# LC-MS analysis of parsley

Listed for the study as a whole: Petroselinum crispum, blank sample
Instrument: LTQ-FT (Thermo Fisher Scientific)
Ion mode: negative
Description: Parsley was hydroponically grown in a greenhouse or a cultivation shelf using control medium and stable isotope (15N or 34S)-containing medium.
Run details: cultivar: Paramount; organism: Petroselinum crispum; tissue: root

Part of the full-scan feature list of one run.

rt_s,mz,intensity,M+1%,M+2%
2892,712.136,3.0e4,-,-
2892,778.183,2.9e4,-,-
2892,561.036,2.8e4,-,-
2892,1111.258,2.7e4,-,-
2892,1326.744,2.3e4,102,-
2892,479.214,2.0e4,-,-
2892,627.146,1.8e4,-,-
2892,1006.233,1.7e4,130,-
2894,831.221,3.6e4,-,-
2894,931.217,2.8e4,121,-
2894,1238.767,2.5e4,-,-
2894,1001.174,2.5e4,115,-
2894,1213.292,2.3e4,54,-
2894,1256.799,1.5e4,-,-
2894,1129.366,1.4e4,-,-
2894,699.102,1.3e4,-,-
2896,713.173,4.2e4,-,-
2896,1177.235,3.9e4,-,-
2896,914.191,1.9e4,-,-
2896,533.094,1.9e4,-,-
2896,685.117,1.7e4,-,-
2896,1239.268,1.6e4,-,-
2896,749.068,1.5e4,-,-
2896,417.177,1.4e4,-,-
2899,641.209,2.8e4,44,-
2899,735.214,2.1e4,-,-
2899,577.287,2.0e4,-,-
2899,1139.350,1.5e4,-,-
2899,639.229,1.4e4,-,-
2901,783.251,5.3e4,45,-
2901,489.198,3.6e4,28,-
2901,815.278,3.6e4,39,-
2901,1314.298,2.9e4,150,-
2904,645.093,1.8e4,-,-
2906,1020.226,2.6e4,57,-
2906,1329.806,2.3e4,41,-
2906,675.104,1.9e4,-,-
2908,1135.319,2.6e4,61,-
2908,403.104,1.7e4,-,-
2908,876.319,1.3e4,-,-
2910,1019.233,2.9e4,64,-
2910,1147.320,2.0e4,49,-
2910,614.158,1.8e4,-,-
2912,1050.239,4.9e4,55,17
2912,1165.328,4.7e4,59,23
2912,1141.272,4.6e4,62,24
2912,1177.328,3.5e4,59,18
2912,813.174,1.6e4,-,-
2912,865.293,1.5e4,53,-
2912,735.141,1.5e4,54,-
2914,543.172,7.2e4,22,-
2914,507.115,2.9e4,28,-
2914,742.147,1.9e4,-,-
2914,773.230,1.5e4,-,-
2914,370.077,1.3e4,-,-
2916,740.251,4.7e4,28,-
2916,497.167,3.1e4,26,-
2918,813.225,5.8e4,48,-
2918,1080.249,3.9e4,57,-
2918,873.299,2.8e4,48,-
2918,715.261,1.8e4,36,-
2918,400.087,1.6e4,-,-
2920,713.245,2.3e4,45,-
2920,831.235,1.4e4,-,-
2922,783.251,4.3e4,38,-
2922,613.250,1.8e4,43,-
2922,519.115,1.5e4,-,-
2925,453.087,7.2e4,21,-
2925,579.228,3.8e4,20,-
2925,585.219,1.6e4,-,-
2925,429.140,1.4e4,-,-
2927,663.157,4.2e4,35,-
2927,563.105,3.5e4,28,-
2927,427.125,3.0e4,-,-
2927,327.035,2.2e4,-,-
2927,1133.249,1.7e4,67,-
2927,1007.195,1.5e4,-,-
2929,689.172,5.1e4,42,-
2929,1243.304,3.9e4,73,25
2929,1077.276,3.2e4,54,-
2929,855.257,2.9e4,35,-
2929,679.172,2.4e4,-,-
2929,787.267,1.8e4,37,-
2929,679.118,1.5e4,-,-
2929,679.177,1.2e4,-,-
2932,1019.233,4.6e4,102,-
2932,743.256,3.0e4,40,-
2932,779.077,1.8e4,-,-
2932,552.756,1.7e4,-,-
2932,680.132,1.7e4,26,-
2932,1359.244,1.7e4,75,-
2932,135.833,1.6e4,-,-
2932,733.199,1.4e4,-,-
2932,789.644,1.3e4,-,-
2934,712.303,1.5e4,54,-
2934,553.208,1.5e4,-,-
2936,497.114,4.0e4,29,-
2937,503.250,5.7e4,26,-
2937,1183.411,3.2e4,65,21
2937,1371.352,2.5e4,68,40
2937,679.128,2.0e4,-,-
2937,687.228,1.3e4,-,-
2939,675.104,4.0e4,30,-
2939,717.240,1.9e4,45,-
2939,505.266,1.6e4,-,-
2940,981.268,2.6e4,76,-
2940,614.144,1.5e4,-,-
2940,690.908,1.4e4,-,-
2943,667.204,4.7e4,35,-
2943,1251.404,4.3e4,59,22
2943,769.199,3.2e4,32,-
2943,690.935,1.8e4,-,-
2945,577.214,1.9e4,-,-
2945,949.388,1.8e4,73,-
2947,499.240,4.7e4,22,-
2947,1081.359,2.5e4,-,-
2947,593.152,1.8e4,-,-
2949,729.098,5.8e4,32,9
2949,685.214,4.1e4,33,-
2951,491.214,6.1e4,22,-
2951,661.271,5.4e4,25,-
2951,575.271,1.9e4,-,-
2951,640.136,1.5e4,64,-
2951,690.942,1.4e4,-,-
2951,552.755,1.3e4,-,-
2954,524.162,6.5e4,-,-
2956,740.250,6.9e4,38,-
2956,487.182,4.7e4,27,-
2956,1049.290,1.6e4,42,-
2958,627.230,6.7e4,29,-
2958,565.214,6.1e4,27,-
2958,692.142,2.3e4,66,-
2958,736.124,1.9e4,22,-
2958,521.225,1.5e4,-,-
2962,1103.218,3.9e4,85,-
2962,735.643,2.4e4,-,-
2962,835.067,1.6e4,34,-
2962,587.141,1.3e4,41,-
2962,1060.219,1.3e4,111,-
2965,869.324,6.3e4,52,16
2965,675.268,1.8e4,40,-
2965,735.102,1.4e4,62,-
2967,609.313,2.4e4,-,-
2967,715.173,1.5e4,36,-
2967,783.251,1.4e4,-,-
2969,759.214,4.2e4,39,-
2969,1203.396,3.7e4,70,17
2969,949.241,1.3e4,43,-
2971,567.209,2.5e4,36,-
2974,567.230,3.0e4,24,-
2976,513.104,3.3e4,23,-
2976,573.125,3.2e4,33,-
2976,583.167,2.3e4,29,-
2976,559.110,1.7e4,-,-
2978,493.229,3.3e4,23,-
2978,681.219,1.4e4,36,-
2981,639.230,3.3e4,30,-
2981,891.309,2.7e4,46,-
2981,467.214,2.2e4,22,-
2981,457.135,1.8e4,19,-
2981,511.182,1.3e4,-,-
2983,181.072,1.3e4,-,-
2985,691.188,1.8e4,35,-
2985,569.224,1.7e4,-,-
2987,867.311,1.3e4,37,-
2990,665.209,3.2e4,28,53
2990,713.209,2.7e4,34,-
2990,577.193,1.5e4,34,-
2990,736.245,1.2e4,32,-
2992,563.141,6.0e4,27,-
2992,865.293,5.8e4,49,-
2992,551.141,3.9e4,25,-
2992,895.340,2.1e4,60,-
2992,577.287,1.9e4,31,-
2994,1133.391,2.2e4,67,-
2994,1343.320,1.6e4,67,-
2994,953.310,1.2e4,65,-
2996,637.214,5.3e4,33,-
2996,670.162,2.1e4,23,-
2996,613.250,1.5e4,42,-
2998,1191.359,2.4e4,52,-
2998,577.214,1.5e4,28,-
3000,871.283,4.5e4,45,-
3000,649.307,1.4e4,22,-
3002,181.071,1.7e4,-,-
3002,614.194,1.3e4,-,-
3005,761.104,7.1e4,30,9
3005,607.298,2.9e4,35,-
3005,885.174,1.8e4,113,-
3005,663.030,1.5e4,-,-
3005,1079.399,1.3e4,56,-
3007,1253.252,6.3e4,56,22
3007,651.120,4.3e4,26,-
3007,699.178,3.8e4,31,-
3007,1167.250,3.3e4,62,27
3007,1081.248,2.4e4,59,19
3007,1294.764,1.4e4,-,-
3007,553.076,1.4e4,-,-
3007,311.056,1.2e4,-,-
3008,1021.191,6.2e4,57,21
3008,626.120,4.9e4,59,-
3008,953.330,2.7e4,30,-
3008,646.142,2.4e4,30,-
3008,1035.166,2.2e4,42,-
3008,860.712,1.7e4,-,-
3008,569.224,1.5e4,38,-
3008,874.303,1.3e4,-,-
3011,1203.323,7.4e4,68,20
3011,481.229,5.0e4,24,-
3011,765.152,4.7e4,40,-
3011,580.095,2.8e4,35,-
3011,739.188,1.7e4,53,-
3013,513.051,7.1e4,22,-
3013,975.244,1.6e4,44,-
3013,712.304,1.5e4,-,-
3013,1051.404,1.4e4,56,-
3015,579.302,7.1e4,29,-
3015,1071.321,2.5e4,49,-
3015,729.240,1.4e4,35,-
3015,583.204,1.3e4,36,-
3017,519.245,1.5e4,-,-
3017,787.209,1.4e4,37,-
3017,1015.274,1.3e4,36,-
3017,641.245,1.3e4,37,-
3019,509.224,3.0e4,25,-
3019,771.214,2.7e4,49,-
3019,585.183,1.6e4,27,-
3019,541.156,1.5e4,26,-
3021,597.183,2.8e4,-,-
3021,511.182,2.0e4,27,-
3023,769.182,2.5e4,38,15
3023,459.187,1.6e4,20,-
3025,661.271,2.5e4,35,-
3025,801.262,1.2e4,44,-
3027,584.245,2.1e4,31,-
3027,469.229,1.7e4,-,-
3027,907.304,1.6e4,-,-
3027,577.287,1.6e4,34,-
3031,867.309,2.0e4,44,-
3033,453.087,6.6e4,17,-
3033,1011.335,2.5e4,51,-
3033,505.193,1.9e4,-,-
3033,909.321,1.3e4,76,-
3035,1041.290,1.9e4,55,-
3035,725.172,1.4e4,39,-
3037,453.066,4.8e4,-,-
3037,605.188,2.5e4,33,-
3037,953.330,1.7e4,43,-
3037,435.224,1.5e4,-,-
3039,991.404,1.7e4,43,-
3041,873.299,3.0e4,-,-
3041,921.283,2.0e4,40,-
3041,712.303,1.3e4,-,-
3044,621.183,4.7e4,34,-
3044,951.242,2.0e4,45,-
3044,1045.285,1.6e4,56,-
3044,1147.318,1.3e4,52,-
3046,799.174,4.7e4,39,-
3046,1041.347,3.6e4,48,14
3046,495.151,2.0e4,28,-
3046,626.209,1.9e4,24,-
3046,793.257,1.4e4,-,-
3046,1155.417,1.4e4,78,-
3046,704.203,1.3e4,80,-
3048,533.143,3.2e4,23,31
3048,631.189,2.1e4,29,-
3048,1047.338,1.7e4,40,-
3050,553.250,2.4e4,25,-
3050,595.167,2.1e4,36,-
3050,690.939,1.7e4,-,-
3050,614.170,1.6e4,-,-
3050,777.251,1.2e4,51,-
3052,613.250,7.4e4,41,-
3052,639.230,5.8e4,32,-
3052,1219.390,1.4e4,79,-
3052,552.754,1.3e4,-,-
3054,669.200,2.0e4,-,-
3056,732.215,6.0e4,39,-
3056,675.267,3.7e4,46,-
3056,798.263,2.7e4,37,-
3056,815.150,2.2e4,37,-
3056,705.195,1.9e4,42,34
3056,775.173,1.9e4,31,-
3056,181.071,1.7e4,-,-
3056,614.160,1.5e4,-,-
3056,690.928,1.5e4,-,-
3058,639.209,2.9e4,32,-
3058,571.167,2.6e4,25,-
3058,1021.355,1.3e4,-,-
3058,491.214,1.2e4,-,-
3058,712.304,1.2e4,46,-
3060,694.293,2.2e4,35,-
3060,1217.340,1.7e4,66,34
3060,703.318,1.7e4,39,-
3060,696.308,1.3e4,-,-
3063,547.110,7.6e4,30,-
3063,503.120,1.8e4,-,-
3063,883.313,1.6e4,121,-
3065,593.152,4.2e4,32,-
3065,1020.352,1.6e4,-,-
3065,954.304,1.4e4,64,-
3069,777.189,7.6e4,31,9
3069,1333.460,1.9e4,68,43
3069,981.305,1.8e4,71,-
3071,1187.327,3.4e4,58,32
3071,441.140,2.6e4,26,-
3071,883.288,2.3e4,37,-
3071,669.200,2.0e4,-,-
3071,715.188,1.5e4,-,-
3071,669.186,1.2e4,-,-
3073,457.135,5.7e4,20,-
3073,443.156,5.2e4,21,-
3073,599.199,5.0e4,28,-
3073,397.150,3.8e4,15,-
3073,1133.542,3.6e4,66,26
3073,1349.455,2.8e4,67,40
3073,504.136,1.9e4,-,-
3073,681.297,1.5e4,37,-
3073,975.242,1.5e4,56,-
3073,503.141,1.4e4,-,-
3076,915.279,6.0e4,53,14
3076,520.131,2.8e4,27,-
3076,803.241,2.2e4,-,-
3076,614.184,1.3e4,-,-
3078,459.151,1.9e4,23,-
3080,583.167,4.2e4,-,-
3080,711.178,2.1e4,45,-
3080,539.177,1.4e4,-,-
3080,933.247,1.2e4,-,-
3082,772.277,2.6e4,-,-
3082,855.200,2.0e4,38,-
3082,585.219,1.4e4,26,-
3082,951.292,1.3e4,58,-
3084,763.245,1.3e4,34,-
3089,520.072,4.2e4,27,-
3089,509.077,1.4e4,28,-
3089,845.216,1.4e4,53,-
3091,871.284,2.0e4,33,-
3091,661.271,1.9e4,29,-
3091,539.213,1.4e4,-,-
3091,907.307,1.4e4,55,-
3093,657.240,1.9e4,30,-
3093,575.271,1.7e4,32,-
3095,579.119,5.4e4,25,-
3095,639.208,1.5e4,33,-
3098,493.229,7.6e4,20,-
3098,710.288,3.6e4,33,7
3098,713.266,2.0e4,38,-
3098,629.245,1.8e4,30,-
3100,979.310,4.7e4,49,14
3100,743.219,3.6e4,39,-
3100,933.303,1.7e4,66,-
3100,697.213,1.7e4,38,-
3100,579.302,1.5e4,33,-
3104,577.214,1.6e4,-,-
3107,691.151,4.4e4,33,-
3107,469.229,3.1e4,18,-
3107,560.162,2.1e4,24,-
3107,497.166,2.0e4,20,-
3107,727.223,1.5e4,36,-
3109,689.249,3.4e4,27,-
3109,775.318,2.1e4,54,-
3109,923.335,1.3e4,47,-
3111,685.380,3.0e4,35,-
3111,615.265,1.3e4,-,-
3118,535.240,4.2e4,18,-
3118,879.272,2.7e4,54,15
3118,181.072,1.5e4,-,-
3118,711.193,1.5e4,37,-
3120,696.308,1.9e4,26,-
3120,871.302,1.8e4,-,-
3120,509.239,1.4e4,35,-
3120,555.245,1.3e4,29,-
3122,699.265,1.6e4,39,-
3125,540.091,1.8e4,-,-
3129,649.177,4.5e4,33,5
3129,905.325,4.4e4,39,12
3129,623.162,2.9e4,28,-
3129,859.319,1.8e4,50,-
3132,563.271,1.5e4,-,-
3132,513.135,1.2e4,-,-
3138,891.308,4.4e4,42,10
3138,771.214,4.3e4,39,-
3138,529.239,1.8e4,28,-
3138,787.246,1.7e4,36,-
3138,771.250,1.3e4,39,-
3141,712.303,3.4e4,34,-
3141,181.071,1.7e4,-,-
3146,577.287,2.6e4,30,-
3146,710.288,2.3e4,33,-
3146,583.167,1.6e4,27,-
3146,825.188,1.6e4,58,-
3150,1185.384,3.3e4,62,27
3155,937.314,3.2e4,58,15
3155,695.182,3.1e4,32,10
3158,601.214,3.9e4,25,-
3158,685.380,3.1e4,36,7
3163,847.231,5.9e4,39,13
3163,859.319,2.2e4,44,-
3163,773.266,1.6e4,39,-
